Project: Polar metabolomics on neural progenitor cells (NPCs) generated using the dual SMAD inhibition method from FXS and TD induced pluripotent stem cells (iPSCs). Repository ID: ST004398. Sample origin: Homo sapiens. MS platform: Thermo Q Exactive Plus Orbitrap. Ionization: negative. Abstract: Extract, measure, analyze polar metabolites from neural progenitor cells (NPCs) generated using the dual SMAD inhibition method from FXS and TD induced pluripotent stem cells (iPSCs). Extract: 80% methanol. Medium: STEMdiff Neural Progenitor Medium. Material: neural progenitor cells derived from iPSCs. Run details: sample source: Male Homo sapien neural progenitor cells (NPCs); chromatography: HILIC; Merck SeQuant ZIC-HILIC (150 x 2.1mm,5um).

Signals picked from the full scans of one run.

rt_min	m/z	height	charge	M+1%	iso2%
4.44	271.132	1.6e5	-	-	-
4.44	178.081	1.5e5	-	-	-
4.44	260.115	1.5e5	-	-	-
4.44	223.083	1.5e5	-	-	-
4.44	150.049	1.5e5	-	-	-
4.44	245.104	1.4e5	-	-	-
4.46	243.081	3.1e5	-	-	-
4.46	220.109	2.5e5	-	-	-
4.46	156.041	1.9e5	-	-	-
4.46	129.018	1.6e5	-	-	-
4.49	400.055	4.8e5	1	19	7
4.49	220.107	4.4e5	-	-	-
4.49	73.028	3.0e5	-	-	-
4.49	321.081	2.5e5	-	-	-
4.49	399.058	1.4e5	-	-	-
4.51	240.085	1.0e6	1	10	-
4.51	134.046	4.0e5	-	-	-
4.51	281.099	3.4e5	-	-	-
4.51	132.029	3.0e5	-	-	-
4.51	93.027	2.2e5	-	-	-
4.53	119.060	1.0e6	-	-	-
4.53	122.071	5.7e5	-	-	-
4.53	121.059	3.6e5	-	-	-
4.53	154.025	2.4e5	-	-	-
4.53	199.098	2.0e5	-	-	-
4.53	148.014	2.0e5	-	-	-
4.53	143.082	1.7e5	-	-	-
4.54	229.073	1.9e5	-	-	-
4.56	185.082	1.2e6	-	-	-
4.56	191.057	1.2e6	-	-	-
4.56	183.067	1.1e6	-	-	-
4.56	117.020	1.0e6	-	-	-
4.56	89.013	1.0e6	-	-	-
4.56	174.078	1.0e6	-	-	-
4.56	146.054	8.9e5	-	-	-
4.56	142.040	8.0e5	-	-	-
4.56	176.082	7.0e5	-	-	-
4.56	158.035	7.0e5	-	-	-
4.56	169.051	6.7e5	-	-	-
4.56	226.073	5.6e5	-	-	-
4.56	176.057	5.5e5	-	-	-
4.56	117.045	5.5e5	-	-	-
4.56	172.051	5.0e5	-	-	-
4.56	149.035	4.6e5	-	-	-
4.56	189.041	4.6e5	-	-	-
4.56	180.041	4.5e5	-	-	-
4.56	459.197	4.4e5	-	-	-
4.56	108.032	4.2e5	-	-	-
4.56	149.082	3.8e5	-	-	-
4.56	190.061	3.7e5	-	-	-
4.56	187.098	3.7e5	-	-	-
4.56	197.057	3.6e5	-	-	-
4.56	135.038	3.6e5	-	-	-
4.56	106.044	3.5e5	-	-	-
4.56	92.013	3.4e5	-	-	-
4.56	220.084	3.3e5	-	-	-
4.56	108.044	3.2e5	-	-	-
4.56	192.088	3.1e5	-	-	-
4.56	170.071	3.0e5	-	-	-
4.56	194.056	2.7e5	-	-	-
4.56	122.024	2.4e5	-	-	-
4.56	129.045	2.4e5	-	-	-
4.56	106.029	2.3e5	-	-	-
4.56	244.120	2.3e5	-	-	-
4.56	134.059	2.2e5	-	-	-
4.56	110.071	2.2e5	-	-	-
4.56	219.052	2.2e5	-	-	-
4.56	208.062	2.1e5	-	-	-
4.56	209.067	2.1e5	-	-	-
4.56	171.030	2.1e5	-	-	-
4.56	235.084	2.0e5	-	-	-
4.56	163.025	2.0e5	-	-	-
4.56	175.098	2.0e5	-	-	-
4.56	186.067	2.0e5	-	-	-
4.56	163.050	1.9e5	-	-	-
4.56	103.029	1.9e5	-	-	-
4.56	280.096	1.8e5	-	-	-
4.56	192.052	1.7e5	-	-	-
4.56	256.059	1.6e5	-	-	-
4.56	323.138	1.4e5	-	-	-
4.56	228.052	1.4e5	-	-	-
4.56	263.105	1.4e5	-	-	-
4.58	199.062	6.2e5	-	-	-
4.58	190.081	2.1e5	-	-	-
4.58	195.067	2.0e5	-	-	-
4.58	217.092	1.7e5	-	-	-
4.58	126.066	1.6e5	-	-	-
4.58	284.127	1.5e5	-	-	-
4.60	262.067	2.8e5	-	-	-
4.60	84.950	2.4e5	-	-	-
4.60	392.069	2.0e5	1	17	-
4.60	182.963	1.5e5	-	-	-
4.63	94.037	2.0e5	-	-	-
4.63	148.006	1.9e5	-	-	-
4.63	218.094	1.9e5	-	-	-
4.65	117.020	5.0e5	-	-	-
4.67	129.029	2.8e5	-	-	-
4.67	101.034	1.7e5	-	-	-
4.67	144.029	1.4e5	-	-	-
4.70	127.014	1.9e5	-	-	-
